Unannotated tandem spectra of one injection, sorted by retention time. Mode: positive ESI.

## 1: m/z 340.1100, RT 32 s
340.107:999 205.047:207 185.042:99 143.070:509 141.090:92 140.068:101 74.097:97

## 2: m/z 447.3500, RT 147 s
318.093:80 267.055:27 233.078:37 209.117:28 197.013:25 181.085:30 173.095:26 167.105:23 163.076:23 151.065:36 150.063:597 149.060:999 143.107:29 141.090:26 127.112:41 127.075:25 125.060:25 111.080:24 109.065:30 106.037:29 105.034:168 97.065:36 95.086:36 95.049:28 89.060:42 71.049:31 69.034:33 59.050:24

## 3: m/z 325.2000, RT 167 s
325.198:999 307.189:427 289.179:481 183.102:250 165.091:230 153.091:214 151.075:199 149.096:251 149.060:350 145.101:209 141.091:193 137.096:220 135.080:218 127.076:212 125.096:213 123.081:356 119.086:224 109.101:198 109.065:240 107.086:252 99.080:234 99.044:360 97.065:208 95.085:403 95.049:255 93.070:203 83.049:345 81.070:227

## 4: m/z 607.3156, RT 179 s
607.318:20 410.220:31 388.209:56 387.205:295 370.198:202 369.195:999 352.190:24 351.185:141 334.176:16 333.173:90 287.116:32 270.109:20 269.106:161 259.122:15 258.076:12 251.094:41 247.085:55 241.111:27 230.078:14 229.075:164 227.127:12 89.060:16

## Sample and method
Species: Homo sapiens
Mass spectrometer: Q Exactive
Study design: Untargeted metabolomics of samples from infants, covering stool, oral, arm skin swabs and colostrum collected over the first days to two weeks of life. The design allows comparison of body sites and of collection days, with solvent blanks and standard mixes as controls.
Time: day 1
Material: oral cavity swab
Method: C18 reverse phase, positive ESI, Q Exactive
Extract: ethanol-water (9:1)
